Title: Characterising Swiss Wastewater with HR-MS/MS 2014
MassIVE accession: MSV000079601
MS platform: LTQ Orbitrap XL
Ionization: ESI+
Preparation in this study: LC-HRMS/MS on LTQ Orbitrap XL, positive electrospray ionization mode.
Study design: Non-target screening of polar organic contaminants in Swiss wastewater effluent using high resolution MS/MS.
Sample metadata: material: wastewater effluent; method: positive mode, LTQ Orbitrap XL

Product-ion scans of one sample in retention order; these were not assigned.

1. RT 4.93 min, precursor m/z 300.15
188.010 / 4.5
200.007 / 2.9
211.001 / 7.9
218.923 / 7.4
226.091 / 4.5
226.980 / 4.1
228.068 / 2.5
239.209 / 3.1
240.059 / 5.7
241.205 / 3.6
242.090 / 2.5
253.965 / 19.9
255.135 / 3.1
256.024 / 8.9
258.112 / 2.7
264.119 / 6.9
264.972 / 11.0
268.222 / 2.9
272.117 / 7.7
282.012 / 100.0
282.969 / 31.6
285.083 / 2.8

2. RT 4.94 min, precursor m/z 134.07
50.917 / 4.4
71.917 / 4.8
98.014 / 86.5
106.007 / 54.6
116.055 / 100.0

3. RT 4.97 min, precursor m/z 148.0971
68.904 / 6.9
71.958 / 4.7
81.951 / 40.8
86.041 / 5.8
86.986 / 2.8
87.955 / 4.8
90.863 / 7.4
94.009 / 12.1
104.010 / 8.9
104.894 / 10.4
105.920 / 6.7
106.958 / 27.3
107.947 / 31.9
117.913 / 6.2
119.952 / 3.7
121.947 / 66.5
122.931 / 30.7
131.944 / 100.0
133.012 / 47.3
134.938 / 28.2
141.026 / 3.9

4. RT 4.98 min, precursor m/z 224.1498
141.843 / 3.5
165.995 / 4.6
167.004 / 5.5
169.983 / 34.0
179.895 / 8.8
182.024 / 3.3
183.937 / 19.6
193.926 / 9.5
196.162 / 2.7
196.966 / 5.3
198.055 / 9.4
207.941 / 100.0
208.976 / 9.6
210.969 / 20.2

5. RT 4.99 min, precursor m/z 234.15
83.933 / 39.7
87.972 / 3.0
133.903 / 3.0
148.035 / 4.3
159.885 / 3.4
162.002 / 2.9
163.106 / 2.7
170.000 / 2.7
173.899 / 16.6
175.070 / 6.3
178.017 / 4.2
187.967 / 22.4
188.852 / 5.0
189.921 / 5.0
191.959 / 12.5
198.035 / 4.0
199.063 / 4.0
205.016 / 11.9
205.904 / 26.3
215.950 / 100.0
216.985 / 76.3
219.067 / 3.1

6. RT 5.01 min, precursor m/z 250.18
84.003 / 2.9
97.964 / 4.8
101.958 / 16.6
119.953 / 6.2
135.893 / 3.6
164.038 / 4.1
164.976 / 4.4
187.941 / 2.8
190.006 / 3.1
191.954 / 2.5
194.095 / 3.0
203.973 / 77.8
205.995 / 6.4
207.026 / 3.6
207.862 / 6.5
214.065 / 2.9
214.943 / 3.0
217.965 / 5.8
220.064 / 2.7
222.122 / 9.2
231.991 / 100.0
232.893 / 9.6

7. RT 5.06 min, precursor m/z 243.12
157.098 / 3.0
161.024 / 3.2
185.938 / 100.0
186.912 / 3.3
196.986 / 4.4
198.927 / 3.4
200.094 / 3.7
200.945 / 8.0
211.919 / 18.8
214.142 / 2.9
215.092 / 12.7
225.023 / 33.1
226.016 / 5.2
227.944 / 4.6

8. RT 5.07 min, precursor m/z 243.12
55.066 / 5.7
93.033 / 6.5
93.057 / 29.5
126.128 / 39.1
155.082 / 29.7
168.080 / 12.3
184.075 / 14.6
186.092 / 100.0
188.144 / 6.3
197.129 / 71.4
234.960 / 6.1

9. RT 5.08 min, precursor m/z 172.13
71.970 / 2.3
85.975 / 2.2
87.910 / 4.4
88.965 / 2.5
108.911 / 2.4
111.948 / 7.4
113.936 / 2.9
126.013 / 9.0
127.907 / 15.4
130.001 / 5.4
137.019 / 4.2
139.827 / 19.5
140.877 / 3.2
144.014 / 5.1
153.992 / 46.5
154.891 / 100.0

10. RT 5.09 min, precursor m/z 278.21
90.916 / 3.5
148.962 / 6.8
175.972 / 16.0
186.037 / 21.9
201.985 / 28.4
204.021 / 3.9
206.011 / 3.5
207.072 / 2.7
209.958 / 5.8
217.998 / 6.1
219.958 / 3.6
230.012 / 4.5
231.958 / 20.8
233.065 / 6.1
234.014 / 4.7
234.997 / 2.7
236.010 / 5.6
242.007 / 2.8
245.948 / 4.7
249.978 / 54.2
259.924 / 100.0
260.993 / 18.5

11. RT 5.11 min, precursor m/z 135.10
70.950 / 2.9
73.057 / 2.7
79.024 / 14.2
88.949 / 2.7
92.874 / 4.2
106.885 / 100.0

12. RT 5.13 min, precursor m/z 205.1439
94.987 / 4.7
102.931 / 3.1
117.106 / 2.8
121.012 / 2.2
130.954 / 3.3
133.049 / 6.2
136.943 / 5.5
138.859 / 35.9
144.924 / 8.6
146.936 / 11.7
148.920 / 7.4
150.969 / 5.1
160.905 / 61.5
161.888 / 3.5
163.012 / 6.4
164.895 / 14.1
170.897 / 2.4
174.910 / 9.2
178.915 / 35.1
188.872 / 100.0
189.956 / 3.1
191.968 / 3.5

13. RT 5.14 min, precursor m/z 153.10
76.931 / 4.0
81.014 / 2.1
83.940 / 15.3
92.984 / 18.4
94.979 / 18.6
96.967 / 5.3
107.033 / 15.3
108.999 / 12.9
109.937 / 2.9
110.953 / 18.9
124.875 / 100.0
134.886 / 71.7
136.016 / 12.1

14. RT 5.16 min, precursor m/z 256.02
158.809 / 2.6
165.797 / 5.7
167.020 / 3.3
173.947 / 3.8
185.905 / 7.8
186.777 / 2.8
191.964 / 3.3
192.862 / 4.3
196.055 / 5.4
199.026 / 8.4
200.027 / 2.6
210.023 / 11.9
210.888 / 9.1
212.008 / 4.3
213.973 / 8.1
219.884 / 12.2
220.955 / 6.7
223.942 / 17.1
228.033 / 5.2
237.989 / 100.0
238.914 / 31.9
241.101 / 2.7

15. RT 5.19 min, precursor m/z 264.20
133.998 / 3.0
134.880 / 3.4
189.935 / 2.6
203.961 / 4.3
205.965 / 2.8
216.035 / 3.0
217.933 / 36.7
219.193 / 3.1
220.029 / 3.5
222.087 / 8.1
227.948 / 3.6
229.066 / 4.2
232.064 / 5.8
235.908 / 5.5
245.922 / 100.0
246.933 / 19.5

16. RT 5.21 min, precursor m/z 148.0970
73.912 / 5.8
80.956 / 3.6
84.029 / 6.4
104.032 / 3.0
104.902 / 100.0
106.135 / 14.1
107.013 / 11.8
121.973 / 51.3
122.905 / 14.2
131.925 / 34.4
132.911 / 29.3

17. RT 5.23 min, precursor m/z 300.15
202.018 / 3.6
211.064 / 3.4
219.975 / 3.1
221.019 / 4.6
226.021 / 3.9
226.979 / 4.3
228.029 / 2.9
235.899 / 2.9
240.086 / 5.1
241.090 / 3.3
243.948 / 3.2
254.026 / 13.1
255.014 / 3.6
256.031 / 9.6
257.008 / 5.0
264.054 / 5.2
264.972 / 8.0
268.022 / 13.2
271.962 / 14.0
282.014 / 100.0
283.099 / 20.1
285.081 / 3.3

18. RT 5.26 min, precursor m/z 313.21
212.945 / 5.2
220.979 / 3.7
222.069 / 7.1
224.008 / 4.2
224.965 / 5.1
230.951 / 11.8
237.125 / 5.0
241.977 / 4.1
243.036 / 3.9
244.068 / 15.0
249.089 / 7.5
253.033 / 6.5
264.029 / 3.6
265.047 / 85.4
267.006 / 13.8
269.161 / 8.9
277.021 / 8.2
280.950 / 5.1
285.065 / 6.5
294.999 / 100.0
295.913 / 21.6
297.900 / 4.8

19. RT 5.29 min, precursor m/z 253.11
116.992 / 2.1
118.878 / 2.9
168.971 / 3.1
170.936 / 3.7
175.001 / 2.2
178.994 / 3.0
184.978 / 2.2
188.972 / 5.2
192.959 / 7.2
194.936 / 3.0
196.938 / 3.5
206.943 / 14.4
209.052 / 6.4
210.934 / 15.4
216.939 / 10.5
218.880 / 4.2
220.934 / 9.4
224.971 / 5.6
234.956 / 100.0
235.876 / 12.2
238.003 / 3.2

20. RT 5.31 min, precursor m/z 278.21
90.910 / 7.3
117.021 / 3.8
118.935 / 100.0
148.945 / 2.3
157.954 / 57.5
159.958 / 15.7
178.047 / 2.6
201.903 / 2.6
203.961 / 2.0
209.818 / 2.4
218.062 / 3.5
231.980 / 17.0
233.976 / 3.9
236.046 / 4.2
242.106 / 2.7
246.022 / 2.3
250.019 / 8.4
260.007 / 42.6
260.867 / 6.0

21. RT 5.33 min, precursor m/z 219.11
107.012 / 6.3
112.938 / 8.7
115.891 / 12.5
117.912 / 6.3
120.939 / 8.2
135.044 / 10.8
140.858 / 9.5
145.054 / 11.3
158.912 / 68.9
161.886 / 76.4
162.984 / 6.9
172.941 / 17.0
173.951 / 46.3
174.863 / 8.2
177.049 / 9.8
186.986 / 26.7
189.792 / 6.0
190.921 / 21.3
200.928 / 100.0
201.947 / 13.8
202.990 / 5.7
203.944 / 34.4

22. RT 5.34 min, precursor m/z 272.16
185.907 / 9.3
198.054 / 4.7
199.064 / 7.6
201.789 / 3.2
208.016 / 4.2
211.936 / 11.6
212.870 / 6.1
213.997 / 6.2
216.021 / 3.6
225.913 / 14.6
227.077 / 4.1
227.965 / 10.6
228.943 / 3.8
230.032 / 9.1
235.923 / 4.7
237.054 / 3.3
240.041 / 5.0
241.895 / 13.4
243.928 / 17.7
253.951 / 100.0
254.927 / 30.6
257.044 / 6.1

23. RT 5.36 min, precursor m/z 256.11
158.911 / 2.0
165.889 / 3.3
183.948 / 4.8
185.986 / 3.8
199.916 / 2.0
209.979 / 5.1
210.857 / 4.4
211.992 / 3.0
212.865 / 2.7
213.953 / 2.9
219.911 / 5.3
220.909 / 13.5
223.958 / 9.1
228.031 / 3.8
237.997 / 100.0
238.929 / 25.9

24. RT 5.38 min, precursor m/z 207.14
118.945 / 3.1
122.924 / 2.0
133.005 / 3.9
136.895 / 2.9
145.049 / 7.3
146.899 / 12.7
148.843 / 16.8
151.020 / 9.8
160.969 / 32.1
162.024 / 3.9
163.018 / 13.2
164.956 / 12.4
171.085 / 2.9
175.048 / 6.5
177.079 / 6.9
179.012 / 18.3
188.913 / 100.0
191.943 / 23.2

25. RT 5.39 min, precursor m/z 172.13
56.933 / 8.4
70.049 / 4.7
73.914 / 100.0
83.962 / 10.6
87.957 / 19.8
89.035 / 10.0
90.067 / 18.8
97.869 / 11.7
98.969 / 14.9
102.038 / 3.8
112.027 / 17.9
115.971 / 7.4
124.016 / 10.6
125.892 / 36.7
127.922 / 28.5
129.865 / 16.4
138.044 / 5.6
139.874 / 72.5
141.051 / 9.4
144.077 / 32.5
153.941 / 93.8
154.925 / 70.6

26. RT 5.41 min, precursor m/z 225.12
122.887 / 2.5
124.871 / 2.7
138.980 / 6.4
150.885 / 3.1
151.935 / 8.1
152.989 / 18.5
155.045 / 3.0
163.053 / 3.8
164.938 / 9.4
166.891 / 2.7
168.027 / 10.3
168.987 / 4.3
178.974 / 24.7
180.008 / 8.6
180.952 / 93.7
182.977 / 7.8
188.991 / 8.1
193.023 / 3.4
196.933 / 10.8
206.975 / 100.0
207.985 / 3.8
210.066 / 3.0

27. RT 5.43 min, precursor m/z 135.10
86.876 / 58.8
90.000 / 3.2
92.970 / 33.9
107.007 / 100.0
119.035 / 8.3
120.040 / 13.9

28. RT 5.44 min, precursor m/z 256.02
183.982 / 2.8
191.955 / 2.3
193.966 / 2.0
195.953 / 5.0
210.066 / 8.3
211.973 / 5.7
213.985 / 4.2
219.966 / 5.7
220.908 / 25.6
223.933 / 15.3
228.114 / 5.7
238.014 / 100.0
238.900 / 45.9
241.089 / 2.0

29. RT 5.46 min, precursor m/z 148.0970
55.967 / 5.8
78.969 / 5.5
81.874 / 3.7
85.872 / 2.7
93.908 / 7.8
104.956 / 20.2
106.110 / 5.6
107.970 / 49.1
119.075 / 8.0
120.083 / 2.4
120.922 / 9.4
122.153 / 35.3
123.008 / 12.4
130.905 / 6.3
131.951 / 100.0
134.999 / 7.6

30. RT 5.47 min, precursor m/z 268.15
115.989 / 6.1
140.960 / 12.0
181.954 / 2.3
190.962 / 7.7
191.907 / 2.5
208.047 / 5.9
209.040 / 2.6
211.965 / 2.0
220.972 / 2.1
222.010 / 11.4
222.972 / 5.6
223.905 / 2.4
224.865 / 3.0
226.097 / 3.9
231.919 / 6.3
232.934 / 6.3
235.982 / 5.2
237.061 / 2.3
240.061 / 6.5
250.015 / 100.0
250.913 / 74.0
253.072 / 2.5

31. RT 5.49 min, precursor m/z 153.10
73.003 / 5.0
82.972 / 2.3
83.982 / 10.7
92.912 / 10.5
94.947 / 12.5
96.940 / 5.6
104.969 / 2.6
106.943 / 36.4
108.932 / 24.9
109.857 / 4.5
110.961 / 6.8
120.909 / 2.8
122.834 / 7.0
124.895 / 62.5
134.884 / 100.0
135.936 / 11.4

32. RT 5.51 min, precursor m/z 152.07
75.943 / 7.3
91.933 / 5.1
94.915 / 2.1
103.858 / 100.0
106.060 / 5.7
106.959 / 2.1
108.018 / 5.8
108.960 / 3.1
110.019 / 6.6
121.901 / 36.3
123.872 / 32.3
133.928 / 19.9
135.018 / 14.8

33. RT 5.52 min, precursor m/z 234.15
146.966 / 2.4
147.998 / 4.2
158.056 / 2.2
158.967 / 2.4
159.922 / 25.8
161.908 / 2.1
164.935 / 18.0
165.840 / 7.0
173.994 / 6.0
175.020 / 3.2
175.853 / 4.7
177.943 / 3.8
187.888 / 24.0
188.868 / 6.6
190.076 / 10.2
192.026 / 15.4
206.004 / 14.4
215.981 / 100.0
216.847 / 24.0
219.137 / 2.0

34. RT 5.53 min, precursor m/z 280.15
176.078 / 2.7
179.955 / 4.3
181.987 / 2.7
192.014 / 3.0
206.007 / 2.8
208.063 / 4.0
209.977 / 3.3
216.049 / 5.1
218.094 / 3.4
219.958 / 9.2
233.061 / 6.0
233.981 / 29.2
235.017 / 4.1
236.012 / 12.3
237.112 / 3.4
238.186 / 5.3
247.909 / 12.0
249.063 / 2.8
251.892 / 11.6
261.932 / 100.0
263.104 / 13.2
264.843 / 4.3

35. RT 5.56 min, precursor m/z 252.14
116.894 / 5.8
117.845 / 6.2
174.904 / 2.6
176.057 / 7.7
189.919 / 2.7
191.966 / 4.2
194.013 / 4.1
205.965 / 13.7
206.847 / 2.7
208.030 / 2.6
215.966 / 2.2
216.924 / 2.6
219.992 / 37.9
224.113 / 4.5
233.990 / 100.0
234.810 / 56.5

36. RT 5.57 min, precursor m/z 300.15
138.987 / 11.0
139.899 / 24.0
171.966 / 11.0
190.936 / 18.5
191.953 / 18.3
193.962 / 12.4
196.942 / 18.1
198.014 / 9.3
200.010 / 14.1
200.997 / 17.3
201.948 / 35.1
218.044 / 12.3
239.051 / 19.0
239.898 / 27.5
253.967 / 17.5
256.024 / 16.2
258.032 / 12.4
264.188 / 11.3
272.039 / 15.1
282.029 / 100.0
282.987 / 25.4
284.932 / 13.4

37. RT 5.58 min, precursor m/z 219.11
117.952 / 3.1
121.064 / 2.8
134.975 / 15.3
136.954 / 4.4
140.959 / 2.9
146.940 / 4.1
158.946 / 15.1
161.047 / 3.1
161.928 / 4.5
162.950 / 9.6
172.921 / 22.5
174.049 / 3.3
174.948 / 14.4
176.912 / 16.0
182.938 / 4.3
184.002 / 10.2
187.031 / 3.3
190.945 / 26.0
200.963 / 100.0
201.997 / 9.6
203.067 / 4.1
204.000 / 5.3

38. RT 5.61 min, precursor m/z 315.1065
111.951 / 9.4
112.863 / 10.1
155.913 / 38.9
156.972 / 59.6
159.869 / 38.7
160.864 / 29.6
216.057 / 5.3
217.884 / 22.9
218.849 / 38.8
249.036 / 18.4
249.982 / 100.0
256.064 / 5.2
270.060 / 18.3
271.051 / 5.6
271.926 / 5.3
273.029 / 5.6
274.192 / 6.6
279.899 / 5.3
280.961 / 6.0
287.898 / 10.8
297.961 / 87.5
298.878 / 24.0

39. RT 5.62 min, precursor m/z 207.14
72.962 / 19.0
88.882 / 4.0
108.854 / 7.0
117.037 / 6.8
131.003 / 49.3
132.924 / 5.2
136.078 / 3.2
136.940 / 4.0
144.889 / 3.6
146.949 / 10.9
149.000 / 12.9
150.901 / 12.5
158.989 / 5.1
160.872 / 37.1
162.005 / 3.3
162.980 / 8.0
165.089 / 15.0
175.092 / 11.4
175.935 / 3.0
178.914 / 20.7
188.894 / 100.0
191.878 / 34.5

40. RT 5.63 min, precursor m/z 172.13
87.901 / 11.0
89.038 / 8.3
90.035 / 11.7
97.859 / 14.8
112.071 / 5.8
124.081 / 7.3
125.964 / 13.6
126.948 / 7.1
127.918 / 37.0
130.060 / 12.1
130.931 / 2.9
135.866 / 3.3
136.996 / 2.4
139.865 / 72.4
144.002 / 43.9
153.879 / 100.0
154.872 / 65.6

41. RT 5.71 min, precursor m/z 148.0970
65.028 / 2.9
72.025 / 39.8
90.970 / 100.0
94.046 / 3.5
94.957 / 3.3
104.977 / 69.9
107.080 / 24.9
107.971 / 27.1
118.907 / 18.7
119.951 / 5.3
122.116 / 22.2
131.909 / 50.3
132.891 / 4.2

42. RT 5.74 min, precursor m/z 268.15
115.896 / 4.3
141.007 / 5.2
184.005 / 3.6
191.082 / 4.9
196.003 / 2.3
204.061 / 3.0
207.954 / 7.3
210.060 / 3.5
221.943 / 12.8
222.982 / 3.0
224.024 / 3.6
226.121 / 6.4
231.929 / 7.3
232.988 / 8.6
236.004 / 8.2
239.935 / 7.1
249.926 / 100.0
250.949 / 69.9

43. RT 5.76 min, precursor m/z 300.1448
186.073 / 5.7
196.998 / 3.6
200.141 / 4.9
202.087 / 9.6
212.134 / 4.1
215.119 / 3.2
226.878 / 3.9
228.058 / 4.0
238.133 / 4.0
239.084 / 5.6
240.103 / 6.9
244.124 / 4.5
254.056 / 25.4
256.080 / 12.8
257.929 / 5.4
264.995 / 4.4
268.118 / 4.8
269.966 / 2.9
272.069 / 11.9
282.092 / 100.0
282.944 / 19.5
285.045 / 4.6

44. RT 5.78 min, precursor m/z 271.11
180.081 / 100.0
181.088 / 5.2
182.096 / 28.5
183.065 / 2.6
207.101 / 2.1
208.077 / 3.5
210.091 / 59.5
236.070 / 3.4

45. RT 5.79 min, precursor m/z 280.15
145.960 / 2.5
180.047 / 2.0
206.023 / 2.8
206.945 / 2.1
220.005 / 4.4
221.071 / 2.2
223.867 / 4.4
234.073 / 9.7
235.023 / 9.2
235.969 / 2.8
236.982 / 3.3
237.954 / 3.2
244.131 / 3.7
248.011 / 7.3
249.078 / 3.6
250.009 / 2.0
250.994 / 13.3
252.024 / 8.2
261.988 / 100.0
262.984 / 18.6
264.947 / 2.2

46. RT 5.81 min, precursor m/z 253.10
170.996 / 3.9
176.969 / 4.5
188.967 / 3.1
192.976 / 3.0
197.047 / 3.5
204.971 / 3.0
206.995 / 7.7
209.034 / 2.2
209.968 / 56.0
216.984 / 6.0
220.986 / 3.0
225.016 / 2.9
235.011 / 68.5
235.884 / 100.0

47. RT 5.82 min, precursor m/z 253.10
180.081 / 100.0
181.089 / 5.7
182.096 / 34.3
208.076 / 2.1
210.091 / 50.2
236.071 / 2.3

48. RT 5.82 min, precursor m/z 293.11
178.840 / 2.4
194.092 / 5.4
203.106 / 2.9
205.010 / 2.6
214.983 / 2.5
219.039 / 3.9
229.053 / 5.0
230.998 / 4.2
233.024 / 8.2
237.140 / 2.4
245.086 / 2.6
246.981 / 16.8
247.980 / 2.7
249.001 / 6.4
250.996 / 10.2
257.084 / 7.6
260.904 / 4.5
263.006 / 5.7
264.970 / 10.4
274.995 / 100.0
276.065 / 12.5
277.969 / 3.4

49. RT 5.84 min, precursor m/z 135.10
79.942 / 15.4
86.907 / 26.6
90.951 / 10.2
92.917 / 4.6
106.118 / 19.9
106.873 / 100.0
114.917 / 6.7

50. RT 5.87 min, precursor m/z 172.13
84.023 / 3.0
87.906 / 8.0
88.913 / 20.9
89.975 / 24.5
92.991 / 4.6
97.876 / 21.2
102.014 / 3.1
108.893 / 12.0
112.992 / 2.2
113.913 / 3.2
123.984 / 2.2
125.972 / 23.6
127.949 / 38.8
129.007 / 7.8
129.986 / 8.4
136.978 / 10.6
139.824 / 75.7
140.929 / 3.4
143.015 / 4.5
144.053 / 3.2
153.924 / 100.0
154.921 / 59.2

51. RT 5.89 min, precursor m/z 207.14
72.987 / 5.2
109.065 / 3.0
116.901 / 39.0
123.074 / 4.5
130.974 / 8.3
132.930 / 12.0
134.890 / 18.8
137.013 / 9.2
145.010 / 7.0
146.884 / 15.6
148.830 / 68.6
150.972 / 11.4
160.964 / 34.4
162.019 / 3.0
162.954 / 7.3
163.925 / 4.4
165.004 / 11.8
171.030 / 4.5
174.955 / 6.1
178.988 / 20.3
188.912 / 100.0
192.065 / 10.6

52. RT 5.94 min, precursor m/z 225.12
109.000 / 2.6
122.997 / 2.4
136.937 / 2.5
146.994 / 2.2
151.022 / 3.0
153.055 / 2.9
161.056 / 2.7
163.037 / 4.5
164.994 / 10.1
166.977 / 2.7
168.816 / 4.6
178.967 / 19.0
179.950 / 2.6
181.011 / 34.5
181.999 / 5.1
182.957 / 5.2
189.084 / 6.8
193.023 / 4.1
197.034 / 9.0
206.994 / 100.0
207.924 / 6.6

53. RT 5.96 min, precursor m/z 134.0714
78.885 / 100.0
97.908 / 30.7
105.878 / 21.3
116.046 / 29.5

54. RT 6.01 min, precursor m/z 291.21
150.938 / 2.8
176.909 / 4.4
233.002 / 4.9
242.982 / 5.7
245.089 / 4.2
247.031 / 3.9
248.043 / 100.0
249.015 / 3.5
260.027 / 74.4
273.026 / 11.6

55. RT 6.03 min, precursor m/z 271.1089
157.850 / 2.9
196.921 / 2.8
207.017 / 2.6
209.986 / 8.0
210.847 / 2.5
213.941 / 3.2
224.895 / 10.5
226.968 / 3.3
228.044 / 2.9
229.070 / 3.4
234.930 / 7.4
236.052 / 2.5
238.991 / 2.5
239.923 / 3.0
243.073 / 6.5
252.906 / 100.0
253.914 / 31.9

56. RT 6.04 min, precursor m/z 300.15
154.041 / 3.6
198.236 / 3.3
206.131 / 3.5
210.776 / 10.0
211.982 / 7.9
217.818 / 6.8
227.964 / 14.3
232.094 / 4.3
240.051 / 20.5
241.090 / 8.0
253.986 / 39.2
254.942 / 4.2
255.915 / 15.1
257.031 / 3.9
257.995 / 4.8
263.910 / 4.9
264.802 / 5.0
268.079 / 8.4
271.997 / 17.5
282.058 / 100.0
282.990 / 12.0
285.108 / 4.6

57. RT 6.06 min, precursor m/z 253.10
139.013 / 2.0
170.930 / 3.6
175.000 / 2.7
177.068 / 3.5
189.063 / 4.4
192.990 / 5.1
197.042 / 4.5
204.947 / 8.5
206.960 / 8.9
207.964 / 2.8
209.963 / 51.1
210.933 / 3.5
216.938 / 8.8
220.906 / 3.7
225.039 / 2.6
234.983 / 76.3
235.906 / 100.0

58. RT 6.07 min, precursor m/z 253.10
73.036 / 2.3
96.861 / 2.3
99.131 / 2.4
115.990 / 2.1
129.959 / 2.2
133.101 / 2.6
134.009 / 2.1
135.081 / 4.1
137.072 / 2.0
147.118 / 2.9
162.980 / 2.1
163.833 / 2.2
175.112 / 2.9
180.081 / 100.0
181.089 / 5.4
182.096 / 32.2
208.076 / 3.4
210.091 / 52.3
243.008 / 2.1

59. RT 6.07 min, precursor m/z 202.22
69.957 / 6.0
71.044 / 4.1
86.056 / 5.1
89.871 / 61.6
98.079 / 2.0
103.880 / 2.8
119.944 / 4.9
123.874 / 8.4
127.062 / 5.0
127.992 / 7.9
131.827 / 7.5
137.894 / 6.5
141.907 / 56.4
145.829 / 14.2
156.066 / 19.5
158.101 / 11.7
158.814 / 4.4
173.957 / 31.9
174.953 / 5.4
183.946 / 100.0
185.026 / 8.8

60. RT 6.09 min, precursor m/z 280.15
191.091 / 2.8
205.863 / 3.4
216.079 / 3.8
219.950 / 14.5
221.129 / 2.3
221.969 / 5.3
224.031 / 2.6
234.013 / 17.1
235.035 / 5.0
236.009 / 5.0
236.950 / 3.8
238.029 / 6.0
244.041 / 6.1
247.989 / 11.2
249.010 / 5.2
250.987 / 12.7
251.922 / 9.4
260.070 / 2.8
261.982 / 100.0
263.017 / 31.5
265.077 / 6.8

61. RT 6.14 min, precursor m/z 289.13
158.201 / 2.6
159.069 / 4.9
189.104 / 3.4
203.019 / 2.8
211.097 / 2.6
215.077 / 4.1
217.021 / 4.5
224.917 / 3.3
227.103 / 3.4
228.984 / 28.4
230.107 / 3.1
230.995 / 15.9
233.091 / 3.9
242.990 / 27.1
244.185 / 6.4
244.974 / 9.0
247.050 / 10.2
253.121 / 4.0
256.850 / 5.6
261.032 / 11.7
271.005 / 100.0
272.013 / 6.6

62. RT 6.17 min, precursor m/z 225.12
110.962 / 6.2
124.986 / 3.2
134.901 / 2.3
136.019 / 2.0
136.892 / 2.6
147.013 / 2.2
150.964 / 3.3
152.082 / 2.6
152.888 / 2.1
162.973 / 4.8
164.959 / 11.2
167.096 / 3.5
168.891 / 4.0
178.964 / 30.1
180.952 / 44.8
181.992 / 28.9
183.074 / 9.1
192.958 / 5.3
196.890 / 11.8
206.915 / 100.0
208.107 / 3.8

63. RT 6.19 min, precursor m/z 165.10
90.994 / 3.5
91.942 / 8.5
104.866 / 34.2
108.973 / 4.0
118.927 / 38.1
120.860 / 3.9
122.103 / 5.4
122.915 / 90.9
129.936 / 2.0
132.870 / 5.2
136.902 / 32.8
146.927 / 100.0
147.871 / 2.5
149.874 / 2.5
